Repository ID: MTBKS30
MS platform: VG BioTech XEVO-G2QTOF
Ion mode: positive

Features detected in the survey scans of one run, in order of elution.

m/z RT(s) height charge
913.209 186 8.4e2 -
708.194 186 5.0e2 -
543.138 186 7.6e2 2
515.118 186 9.0e2 -
601.094 186 4.7e2 -
517.138 186 8.9e2 -
737.160 186 6.8e2 -
1063.287 186 5.1e2 -
163.008 186 4.3e2 -
551.124 186 6.9e2 2
1118.195 186 5.1e2 -
601.078 186 5.0e2 -
710.206 187 9.3e2 -
395.058 187 5.0e2 -
394.062 187 8.8e2 -
498.204 187 7.2e2 -
264.125 187 4.4e2 -
728.680 187 7.7e2 -
444.165 187 7.0e2 -
1116.198 187 9.7e2 -
762.113 187 7.3e2 -
763.110 187 6.3e2 -
179.034 187 6.2e2 -
691.188 187 5.1e2 -
713.155 187 4.3e2 -
171.101 187 6.3e2 -
227.092 187 5.4e2 -
110.020 187 4.9e2 -
1063.299 187 4.2e2 -
763.125 187 6.7e2 -
265.155 187 5.5e2 -
560.611 187 4.4e2 -
762.102 187 4.3e2 -
219.149 187 9.7e2 -
179.032 187 7.1e2 -
528.212 188 7.0e2 -
736.143 188 5.0e2 -
394.059 188 4.5e2 -
461.228 188 7.8e2 1
344.135 188 5.0e2 -
601.085 188 4.9e2 -
153.091 188 4.6e2 -
705.169 189 1.1e3 1
597.184 189 7.0e2 -
595.200 189 9.0e2 1
660.173 189 7.0e2 -
264.122 189 5.5e2 -
273.062 189 5.2e2 -
239.129 189 7.1e2 -
595.212 189 6.6e2 -
433.147 189 6.5e2 -
175.149 189 4.6e2 -
579.249 189 6.6e2 -
209.153 190 7.8e2 -
612.165 190 6.0e2 -
200.127 190 4.7e2 -
402.183 190 6.6e2 -
133.065 190 4.4e2 -
595.254 190 8.2e2 -
393.153 190 6.3e2 -
357.101 190 5.1e2 -
325.077 190 4.7e2 -
707.176 190 8.2e2 -
393.051 190 7.7e2 -
402.191 191 4.3e2 -
303.101 191 8.4e2 -
227.165 191 6.1e2 -
607.145 191 5.4e2 -
289.151 191 4.8e2 -
353.090 191 1.3e3 -
663.206 191 7.5e2 -
710.199 191 4.5e2 -
220.104 192 5.3e2 -
694.273 192 4.2e2 -
663.215 192 4.6e2 -
353.088 192 7.8e2 -
127.075 192 4.2e2 -
131.085 192 5.7e2 -
141.958 192 4.6e2 -
434.240 192 4.4e2 -
495.218 192 9.8e2 2
229.155 192 7.3e2 -
323.125 192 4.3e2 -
443.221 192 1.3e3 -
444.166 192 1.1e3 -
312.124 192 8.9e2 1
531.148 192 8.4e2 -
422.136 192 6.7e2 -
149.097 192 4.8e2 -
393.056 192 6.8e2 -
440.151 193 8.6e2 1
273.061 193 4.8e2 -
229.154 193 8.6e2 -
339.110 193 5.9e2 -
444.160 193 9.0e2 -
531.155 193 7.3e2 -
440.144 193 6.2e2 1
660.168 193 5.2e2 -
709.197 193 7.7e2 -
191.108 193 7.0e2 -
595.256 193 1.2e3 1
165.091 193 4.5e2 -
339.105 193 5.7e2 -
707.176 193 5.6e2 -
208.141 193 4.6e2 -
684.237 194 7.3e2 -
531.150 194 8.2e2 1
130.966 194 4.6e2 -
191.105 194 7.4e2 1
472.240 194 1.3e3 -
595.267 194 7.0e2 -
705.176 194 5.5e2 -
595.169 194 4.2e2 -
225.148 194 1.2e3 -
595.181 194 4.9e2 -
273.060 194 4.5e2 -
208.138 194 4.5e2 -
227.129 194 6.7e2 -
387.198 195 1.2e3 -
287.106 195 5.3e2 -
375.142 195 5.1e2 -
457.083 195 4.3e2 -
314.137 195 5.1e2 -
694.268 195 5.3e2 -
608.234 195 6.1e2 -
110.020 195 5.6e2 -
210.152 195 4.2e2 -
175.148 195 5.6e2 -
449.217 195 6.6e2 -
446.195 195 6.3e2 -
133.050 196 4.2e2 -
295.103 196 1.4e3 -
259.081 196 8.0e2 1
145.050 196 6.9e2 -
127.039 196 6.1e2 -
456.071 196 9.4e2 -
97.028 196 6.3e2 -
457.077 196 8.1e2 -
375.146 196 5.8e2 -
442.118 196 6.4e2 -
705.171 196 4.4e2 1
694.277 196 4.3e2 -
449.223 196 5.1e2 -
705.161 196 5.6e2 -
709.183 196 4.7e2 -
594.202 196 4.4e2 -
359.147 196 4.2e2 -
353.088 197 5.6e2 -
147.116 197 4.8e2 -
421.197 197 6.0e2 -
207.102 197 5.0e2 -
707.190 197 5.5e2 -
134.060 197 1.1e3 1
215.138 197 7.2e2 -
375.141 197 5.3e2 -
205.087 197 6.3e2 -
457.083 197 4.7e2 -
474.182 197 1.2e3 -
206.083 197 5.8e2 -
492.183 197 5.7e2 -
289.071 197 4.6e2 -
375.148 197 5.6e2 -
345.135 198 7.0e2 1
475.177 198 4.7e2 -
140.072 198 4.6e2 -
251.139 198 4.6e2 -
133.052 198 4.8e2 -
423.182 198 6.9e2 -
302.123 198 5.4e2 -
504.186 198 8.6e2 -
147.044 198 1.3e3 -
597.169 198 1.1e3 1
182.081 198 9.6e2 -
158.961 198 9.6e2 -
871.234 198 4.8e2 -
165.055 198 9.7e2 -
273.180 198 5.4e2 -
471.237 199 6.1e2 -
163.075 199 6.5e2 -
427.137 199 9.5e2 -
475.170 199 6.8e2 -
228.132 199 5.3e2 -
302.125 199 4.5e2 -
420.193 199 4.5e2 -
325.143 199 4.3e2 1
191.107 199 1.2e3 -
343.175 199 4.8e2 -
359.169 199 4.7e2 -
131.049 199 1.0e3 1
597.185 199 8.1e2 -
395.063 199 4.7e2 -
434.236 199 8.6e2 -
197.119 199 1.1e3 -
167.107 200 6.9e2 -
147.041 200 6.1e2 -
597.164 200 5.1e2 -
164.039 200 4.8e2 -
197.116 200 1.1e3 -
197.070 200 4.3e2 -
481.187 200 5.0e2 -
406.208 200 4.5e2 -
291.175 200 7.5e2 -
325.112 200 6.0e2 -
211.131 200 4.7e2 -
307.089 200 8.8e2 -
175.039 200 6.4e2 -
226.079 200 5.5e2 -
402.178 200 8.5e2 1
697.152 200 6.6e2 1
163.111 200 6.4e2 -
470.233 201 9.1e2 -
434.241 201 6.2e2 -
175.146 201 6.0e2 -
325.120 201 4.9e2 -
179.061 201 6.6e2 -
199.133 201 6.4e2 -
194.058 201 5.2e2 -
167.108 201 5.5e2 -
410.034 201 5.5e2 -
476.185 201 5.5e2 -
422.238 201 7.4e2 -
476.199 201 5.8e2 -
410.028 201 5.3e2 -
211.135 201 5.0e2 -
475.197 201 4.5e2 -
660.164 201 4.2e2 -
579.269 201 1.0e3 1
289.086 201 9.5e2 -
427.132 201 9.2e2 -
492.192 201 6.8e2 -
698.171 201 5.0e2 -
694.220 201 4.5e2 -
475.180 201 9.3e2 -
492.185 201 7.8e2 -
415.137 201 6.1e2 -
179.107 201 9.2e2 -
312.124 201 4.8e2 -
291.174 202 8.2e2 -
395.063 202 7.7e2 -
750.320 202 5.9e2 1
137.060 202 5.0e2 -
181.123 202 4.3e2 -
289.081 202 7.5e2 -
697.183 202 4.9e2 -
307.092 202 1.4e3 -
173.133 202 7.2e2 -
641.159 202 4.3e2 -
207.139 202 4.9e2 -
199.130 202 4.4e2 -
191.110 202 5.4e2 -
444.162 202 5.8e2 1
449.039 203 1.2e3 1
191.141 203 7.6e2 -
750.306 203 4.4e2 -
171.102 203 6.3e2 -
372.135 203 6.2e2 -
303.102 203 1.1e3 1
394.060 203 6.9e2 -
227.165 203 5.8e2 -
515.119 203 4.5e2 -
261.087 203 4.5e2 -
145.028 203 1.4e3 -
129.054 203 8.4e2 -
372.128 203 6.8e2 -
157.049 203 1.0e3 -
180.037 203 9.3e2 -
197.115 203 7.8e2 -
761.094 203 6.4e2 -
543.134 203 4.7e2 -
171.104 203 4.6e2 -
1116.195 203 6.9e2 -
207.136 203 6.9e2 -
167.106 203 5.1e2 -
392.042 203 4.6e2 -
761.105 204 8.0e2 -
1116.208 204 7.2e2 -
449.049 204 6.0e2 -
601.090 204 5.5e2 -
762.116 204 9.4e2 1
191.143 204 9.0e2 -
551.128 204 5.5e2 -
1115.185 204 5.4e2 -
394.070 204 4.7e2 -
139.038 204 9.5e2 -
760.092 204 7.9e2 -
147.065 204 5.7e2 -
709.198 204 5.6e2 -
401.164 204 4.9e2 -
133.101 204 4.4e2 -
1117.206 204 8.9e2 -
707.181 204 6.2e2 -
551.121 204 5.8e2 -
111.044 204 5.4e2 -
210.160 204 4.6e2 -
210.155 204 5.5e2 -
129.056 204 5.0e2 -
151.111 204 4.6e2 -
175.060 205 8.1e2 -
449.041 205 1.2e3 -
709.185 205 6.0e2 -
505.188 205 5.6e2 1
408.015 205 4.7e2 -
337.089 205 4.8e2 -
225.077 205 4.7e2 -
625.158 205 4.5e2 -
734.322 206 6.8e2 -
385.128 206 4.4e2 -
727.201 206 5.0e2 -
395.073 206 4.3e2 -
385.119 206 5.5e2 -
522.190 206 4.6e2 -
595.185 206 5.2e2 1
211.132 206 4.7e2 -
643.172 206 5.8e2 -
370.120 206 8.0e2 -
175.075 206 7.6e2 -
528.272 206 4.3e2 -
449.042 207 4.7e2 -
407.168 207 4.7e2 -
395.077 207 4.2e2 -
158.962 207 6.5e2 -
369.186 207 8.2e2 -
549.250 207 5.4e2 -
85.065 207 5.2e2 -
409.183 207 4.5e2 -
595.183 207 4.3e2 -
151.075 208 7.6e2 -
165.093 208 6.4e2 -
136.120 208 5.2e2 -
113.059 208 1.5e3 -
226.151 208 1.1e3 -
607.256 208 5.1e2 1
119.085 208 1.2e3 -
121.100 208 6.7e2 -
123.117 208 5.8e2 -
227.163 208 5.8e2 -
441.115 208 4.2e2 -
388.137 208 1.2e3 -
145.102 208 4.6e2 -
150.099 208 6.7e2 -
151.148 208 1.3e3 -
165.090 208 5.4e2 -
190.131 208 1.4e3 -
137.096 208 8.4e2 -
421.149 208 6.5e2 -
95.086 208 1.5e3 -
130.050 208 9.6e2 -
164.115 209 5.7e2 -
826.304 209 4.4e2 1
162.134 209 6.1e2 -
440.112 209 5.6e2 -
355.094 209 5.9e2 -
355.113 209 5.1e2 -
773.416 209 4.5e2 1
596.170 209 1.2e3 -
226.150 209 8.7e2 -
432.252 209 6.0e2 -
191.143 209 8.2e2 -
226.154 209 8.0e2 -
709.195 209 5.7e2 -
612.173 209 5.9e2 -
400.219 209 5.0e2 -
369.194 210 8.1e2 -
107.085 210 4.8e2 -
242.166 210 1.3e3 -
470.232 210 6.7e2 -
459.209 210 5.8e2 2
432.258 211 9.9e2 -
622.270 211 8.0e2 -
233.084 211 7.5e2 -
470.264 211 5.2e2 -
604.257 211 8.0e2 -
371.149 211 1.2e3 -
734.319 211 1.1e3 -
145.049 211 9.6e2 -
127.039 211 6.0e2 -
293.106 211 4.3e2 -
163.060 211 9.0e2 -
470.253 211 8.4e2 -
464.160 211 6.0e2 -
207.105 211 6.0e2 -
611.168 211 5.9e2 -
303.138 211 4.8e2 -
478.114 211 1.0e3 -
245.138 211 5.2e2 -
191.085 211 5.2e2 -
735.326 211 5.2e2 -
433.113 211 4.4e2 1
465.161 211 5.4e2 -
459.210 211 4.6e2 2
321.143 212 7.5e2 -
433.120 212 5.3e2 1
205.087 212 5.0e2 -
479.122 212 7.1e2 -
227.127 212 6.8e2 -
293.099 212 5.1e2 -
475.186 212 6.3e2 -
470.248 212 6.3e2 -
182.081 212 8.2e2 -
207.065 212 4.2e2 -
